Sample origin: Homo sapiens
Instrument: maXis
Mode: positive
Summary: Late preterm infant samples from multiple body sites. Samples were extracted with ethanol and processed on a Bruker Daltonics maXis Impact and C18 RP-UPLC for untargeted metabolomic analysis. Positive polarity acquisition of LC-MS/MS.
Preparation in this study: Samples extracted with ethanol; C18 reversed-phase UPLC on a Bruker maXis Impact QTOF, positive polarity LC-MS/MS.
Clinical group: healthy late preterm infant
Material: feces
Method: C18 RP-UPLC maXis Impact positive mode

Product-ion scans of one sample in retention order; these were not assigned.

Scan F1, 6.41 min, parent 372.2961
mass/charge,intensity
81.031,3
83.043,5
85.003,3
85.026,100
86.029,5
95.081,5
97.062,3
105.029,7
109.095,4
121.097,4
123.078,3
125.089,3
129.067,3
133.096,4
144.095,17
145.100,3
149.054,18
149.090,3
151.109,4
152.109,4
161.123,3
163.109,3
166.131,3
185.127,3
199.066,3
211.198,4
223.067,3
229.209,3
235.160,3
278.212,4
313.225,15
314.228,3
372.296,65

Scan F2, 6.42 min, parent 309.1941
mass/charge,intensity
95.046,4
105.032,2
107.083,2
109.096,3
123.039,11
165.085,3
179.100,5
193.115,100
194.117,11
263.189,2

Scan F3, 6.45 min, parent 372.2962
mass/charge,intensity
81.067,8
85.026,100
86.028,9
93.067,5
95.083,7
105.029,9
109.097,7
121.096,5
144.096,19
149.054,30
163.071,6
211.194,5
313.227,23
372.295,57

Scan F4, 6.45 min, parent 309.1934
mass/charge,intensity
95.045,2
105.029,7
109.024,2
109.098,2
123.039,4
135.072,2
149.054,5
151.105,4
165.085,100
166.087,12
179.100,19
193.115,21
194.120,3
245.179,5
263.190,4
291.184,3

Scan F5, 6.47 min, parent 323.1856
mass/charge,intensity
109.001,11
136.995,100
137.998,3
155.005,13
211.065,4

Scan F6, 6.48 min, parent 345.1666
mass/charge,intensity
105.029,92
106.033,9
117.065,4
119.046,5
149.054,7
158.975,5
163.069,75
164.071,8
215.038,10
233.046,13
267.074,4
289.106,47
290.115,6
308.116,4
335.131,4
345.166,100

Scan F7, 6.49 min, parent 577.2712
mass/charge,intensity
107.044,17
123.039,22
131.045,7
133.060,19
145.059,10
147.075,11
149.054,27
163.069,11
187.105,20
197.052,10
211.067,15
223.066,14
227.060,9
261.101,32
262.121,8
263.132,9
277.111,10
279.127,16
295.121,9
337.091,67
338.095,14
372.155,7
383.148,18
384.156,10
385.162,22
386.168,9
395.184,23
409.195,9
449.229,9
489.193,8
517.215,12
559.261,100
560.265,50
561.267,9
575.299,8
577.274,16

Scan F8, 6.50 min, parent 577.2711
mass/charge,intensity
107.045,18
123.039,28
133.059,21
145.059,8
147.074,14
149.054,30
163.068,10
187.104,22
211.067,19
221.088,14
223.067,21
227.060,11
237.081,12
261.100,41
262.121,14
263.133,13
277.113,16
279.129,24
280.131,11
337.091,84
338.095,16
365.123,13
383.148,17
384.155,11
385.164,27
395.184,33
396.190,12
409.201,15
449.230,14
450.236,9
467.241,9
517.218,9
559.262,100
560.265,40
575.295,9
577.279,12

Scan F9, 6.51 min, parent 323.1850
mass/charge,intensity
83.085,2
98.980,3
105.032,3
109.000,16
110.978,4
136.994,100
138.001,3
138.974,5
143.102,4
149.052,3
155.004,15
156.984,8
197.006,3
211.065,5
317.117,3
321.160,2

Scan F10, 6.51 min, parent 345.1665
mass/charge,intensity
95.084,6
105.029,100
106.033,9
109.098,5
135.113,5
155.062,5
163.069,81
164.072,13
178.965,4
233.054,4
235.023,8
289.109,10
291.086,8
345.168,11

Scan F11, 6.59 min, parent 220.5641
mass/charge,intensity
77.036,13
95.045,17
96.049,3
105.030,98
106.037,3
147.976,4
150.977,36
160.985,7
168.987,15
178.994,35
197.004,68
200.977,3
212.977,4
215.013,100
216.017,9

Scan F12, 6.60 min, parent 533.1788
mass/charge,intensity
105.029,100
106.033,7
160.984,2
163.069,71
164.072,10
178.993,4
197.004,7
215.014,13
301.095,2
313.081,2
341.056,3
359.064,5
362.113,77
363.115,10
399.094,10
400.098,2
503.116,98
504.120,30
505.120,7
507.108,2
521.126,12
522.128,3
531.339,2

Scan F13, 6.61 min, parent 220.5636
mass/charge,intensity
77.036,10
81.067,3
95.046,15
105.031,85
106.033,10
116.996,5
126.978,3
130.974,4
132.966,4
148.984,4
150.978,38
160.984,17
164.957,4
168.987,17
169.989,3
178.994,35
197.005,62
198.005,7
201.001,4
209.019,5
215.014,100
216.015,7

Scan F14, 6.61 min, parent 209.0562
mass/charge,intensity
77.035,6
95.045,21
105.030,100
149.053,23
160.986,12
178.996,29
197.005,47

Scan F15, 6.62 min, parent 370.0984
mass/charge,intensity
95.046,5
105.030,100
106.034,6
107.045,2
121.094,2
148.982,3
150.975,6
151.985,2
163.069,40
164.075,3
168.989,2
191.006,2
197.006,3
209.018,9
212.974,4
230.982,3
234.995,3
253.007,18

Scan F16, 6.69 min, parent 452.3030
mass/charge,intensity
83.083,4
89.057,26
101.092,8
105.029,11
107.065,5
107.081,3
111.040,14
113.056,4
145.117,33
146.121,2
149.052,8
155.064,100
156.067,9
157.079,22
163.023,3
163.068,3
163.127,32
164.131,8
173.074,12
181.030,3
197.006,3
199.088,2
217.099,16
255.147,14
256.150,2
261.123,10
273.163,2
295.061,14
311.027,4
313.148,4
317.183,20
318.186,7
331.137,8
355.201,3
449.235,4
449.269,3

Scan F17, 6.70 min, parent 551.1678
mass/charge,intensity
105.029,11
149.054,100
150.057,10
193.078,7

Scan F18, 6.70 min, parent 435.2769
mass/charge,intensity
83.083,4
89.056,17
95.082,5
101.092,10
105.030,4
111.041,11
113.053,5
127.070,6
145.097,11
145.117,18
155.064,100
156.068,8
157.080,18
163.071,5
163.125,17
164.133,4
173.075,17
215.008,4
217.101,12
261.124,4
295.065,5
317.180,8
433.246,6

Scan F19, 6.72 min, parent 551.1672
mass/charge,intensity
105.030,11
149.054,100
150.057,9
163.068,4
193.078,7

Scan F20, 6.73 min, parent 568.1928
mass/charge,intensity
105.029,9
149.054,100
150.057,10
163.072,3
193.076,9
194.079,2
227.163,3
233.069,3
340.246,3
381.079,3
451.113,3
565.278,3
566.315,3

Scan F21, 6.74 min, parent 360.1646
mass/charge,intensity
95.046,2
105.029,95
106.032,6
160.984,2
163.068,100
164.072,9
178.994,4
197.004,7
215.013,11

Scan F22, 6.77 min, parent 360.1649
mass/charge,intensity
105.029,100
106.033,7
163.068,98
164.072,9
178.994,4
197.004,8
215.014,12

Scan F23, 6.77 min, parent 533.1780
mass/charge,intensity
105.029,90
106.033,8
149.053,7
160.984,2
163.068,100
164.072,12
178.994,5
197.004,8
209.055,3
215.013,14
240.081,4
249.084,3
295.072,3
301.096,26
302.098,2
313.082,3
319.035,3
341.054,3
359.064,4
362.112,71
363.115,10
381.084,14
382.087,3
399.094,50
400.097,12
401.098,2
503.116,79
504.119,24
505.121,5
521.125,29
522.128,9

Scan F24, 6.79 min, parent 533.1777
mass/charge,intensity
99.077,2
105.029,86
106.032,7
149.054,10
163.068,100
164.072,11
178.994,5
197.003,8
209.057,4
215.013,13
240.081,3
249.086,3
261.067,3
295.072,3
301.096,27
302.100,2
313.082,4
319.035,7
341.055,2
359.064,2
362.112,65
363.115,9
381.084,13
382.090,4
399.094,50
400.097,11
503.116,79
504.118,25
505.121,5
521.126,22
522.129,8

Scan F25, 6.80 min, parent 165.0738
mass/charge,intensity
77.036,23
78.039,2
95.045,32
96.049,3
105.031,100
106.033,15

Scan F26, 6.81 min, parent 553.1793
mass/charge,intensity
93.067,1
95.046,1
105.029,6
106.045,3
121.062,1
125.091,1
133.081,1
149.053,15
150.057,2
163.068,9
163.105,1
164.070,2
171.098,1
175.104,1
177.106,1
193.078,1
193.114,1
227.119,2
233.069,1
245.123,1
293.196,1
316.001,1
328.048,1
333.080,25
334.082,3
354.208,1
361.109,1
388.286,1
414.058,2
415.059,1
431.150,12
432.153,5
433.162,1
503.116,1
550.308,1
553.180,100

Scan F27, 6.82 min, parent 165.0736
mass/charge,intensity
77.036,25
78.040,2
95.045,34
96.049,3
105.031,100
106.034,15

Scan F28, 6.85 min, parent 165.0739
mass/charge,intensity
77.036,27
95.045,38
96.049,4
105.031,100
106.034,15

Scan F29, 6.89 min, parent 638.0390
mass/charge,intensity
85.099,10
87.040,15
89.057,60
102.064,15
121.060,29
124.076,22
133.081,92
144.072,41
146.087,16
147.075,24
155.095,12
165.087,21
166.084,31
175.086,12
177.106,61
188.096,18
210.111,10
221.128,19
232.120,10
247.197,60
248.201,18
291.221,35
319.181,18
337.193,100
338.195,29
355.203,45
356.205,14
363.163,10
365.120,18
373.210,10
407.189,31
408.190,11
451.213,40
495.238,27
520.281,11
636.348,18

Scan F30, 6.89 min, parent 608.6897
mass/charge,intensity
71.083,10
73.026,10
85.099,16
87.041,12
89.057,68
102.064,23
121.060,43
124.077,22
133.081,100
144.072,38
146.089,12
147.075,16
155.095,12
165.084,21
166.084,31
175.088,11
177.106,50
188.097,17
221.128,17
247.197,55
248.199,10
291.220,28
363.163,11
407.188,25
451.213,38
495.240,25
539.263,9
605.400,61
606.403,37

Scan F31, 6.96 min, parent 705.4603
mass/charge,intensity
80.058,7
85.104,8
87.047,12
89.063,52
102.071,15
121.068,31
124.085,16
131.074,8
133.090,89
134.094,7
144.081,20
146.098,10
147.085,12
149.100,7
155.105,11
165.095,16
166.095,17
175.102,6
177.117,42
188.109,8
210.124,7
221.145,13
247.213,54
248.215,12
291.240,38
292.243,9
363.187,6
365.146,100
366.150,19
407.215,14
451.243,15
495.270,11
702.433,63
702.936,50
703.441,26
703.941,9

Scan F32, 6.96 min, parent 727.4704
mass/charge,intensity
85.104,11
87.047,11
89.063,52
102.071,12
121.068,23
124.084,16
131.074,10
133.090,100
134.093,6
144.081,25
146.099,11
147.085,15
149.101,6
155.104,11
165.096,21
166.096,24
175.102,7
177.117,55
188.109,12
209.123,8
210.124,8
221.144,16
232.138,6
247.213,60
248.217,14
291.240,46
292.245,11
363.189,8
407.216,17
451.243,22
495.269,15
539.298,6
724.448,74
724.951,61
725.454,32
725.957,9

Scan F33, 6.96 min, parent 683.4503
mass/charge,intensity
80.058,6
85.104,10
87.047,11
89.063,56
102.071,18
121.068,36
124.084,23
131.074,9
133.090,100
134.094,7
144.082,22
146.098,11
147.085,18
149.100,8
155.105,15
165.096,23
166.095,18
175.103,7
177.117,54
188.109,8
209.123,7
221.145,14
247.213,65
248.216,14
273.229,7
291.240,49
292.243,9
363.188,8
366.149,8
407.215,14
451.243,17
495.271,12
680.420,94
680.923,65
681.426,39
681.923,12

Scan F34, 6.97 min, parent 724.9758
mass/charge,intensity
80.057,6
85.104,7
87.047,9
89.063,51
102.070,12
117.095,7
121.069,29
124.084,16
131.074,8
133.090,100
134.093,6
144.081,25
146.098,9
147.085,14
149.100,9
155.104,9
163.116,7
165.096,18
166.095,25
175.101,8
177.117,49
188.109,12
209.123,7
210.124,8
221.144,16
247.213,55
248.216,11
273.231,6
291.240,48
292.243,9
363.188,8
407.216,16
451.242,19
452.245,6
495.271,13
539.296,5

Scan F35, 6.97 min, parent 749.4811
mass/charge,intensity
87.048,2
89.063,9
102.071,2
121.068,4
124.085,2
131.074,2
133.090,15
134.093,1
144.081,6
146.098,1
147.085,2
149.100,2
155.105,1
165.096,3
166.096,5
175.102,1
177.118,9
188.109,3
210.125,2
221.144,2
232.138,1
247.212,10
248.217,2
291.240,8
292.244,2
311.212,2
363.188,1
407.216,4
451.242,4
495.272,2
539.294,1
746.461,13
746.966,12
747.472,6
747.970,2
749.471,100

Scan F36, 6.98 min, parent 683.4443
mass/charge,intensity
71.090,6
85.105,9
87.047,10
89.064,55
102.072,19
121.069,32
124.085,19
131.075,7
133.091,94
134.094,6
144.083,25
146.099,8
147.086,14
149.101,8
155.105,8
165.097,19
166.097,19
177.119,43
188.111,12
209.125,6
210.125,7
221.147,10
247.215,61
248.219,10
291.242,36
292.246,10
363.189,7
365.150,7
366.153,9
407.219,17
451.246,21
495.275,16
680.425,100
680.927,71
681.429,34
681.930,13

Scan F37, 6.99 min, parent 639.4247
mass/charge,intensity
71.090,5
73.032,5
80.058,6
85.105,8
87.047,9
89.063,42
102.072,15
121.069,35
124.085,15
131.075,6
133.091,77
144.083,16
146.099,9
147.086,15
149.101,6
155.105,10
163.118,6
165.097,19
166.097,14
177.119,37
221.146,11
247.214,50
248.218,10
291.242,30
292.246,5
363.189,5
407.218,14
451.246,18
495.273,12
636.397,100
636.900,72
637.400,31
637.901,12

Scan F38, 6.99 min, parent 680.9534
mass/charge,intensity
80.058,7
85.105,10
87.048,9
89.063,55
102.071,13
121.069,32
124.085,16
131.075,7
133.091,100
134.094,7
144.082,28
146.099,8
147.086,17
149.101,12
155.105,7
163.117,7
165.097,18
166.097,23
175.103,6
177.119,43
188.110,12
210.125,7
221.146,14
232.138,6
247.215,60
248.218,10
291.242,41
292.245,9
337.117,20
363.188,8
365.149,59
366.152,12
407.220,18
451.246,21
495.274,15

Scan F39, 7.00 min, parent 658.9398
mass/charge,intensity
71.090,6
85.105,10
87.048,9
89.064,51
102.072,16
121.069,32
124.086,15
131.075,7
133.091,100
134.094,7
135.085,7
144.082,26
146.099,9
147.085,18
149.101,10
155.105,7
163.118,7
165.097,23
166.097,20
177.118,48
188.111,12
210.126,10
221.147,12
247.215,68
248.219,13
291.242,39
292.245,11
363.190,9
365.149,7
407.218,20
451.247,24
495.274,16

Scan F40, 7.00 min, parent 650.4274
mass/charge,intensity
71.090,8
85.105,11
87.048,10
89.063,57
121.069,31
124.086,9
131.074,10
133.091,100
135.085,7
144.082,21
147.086,22
149.102,14
163.117,7
165.098,22
166.097,20
175.103,7
177.119,47
184.080,10
188.110,9
221.147,11
247.214,65
248.216,11
291.242,47
292.242,8
337.117,41
338.122,9
363.191,15
407.218,33
451.247,36
495.272,29
496.277,8
539.302,10
625.372,20
625.878,10
647.397,15
647.897,7
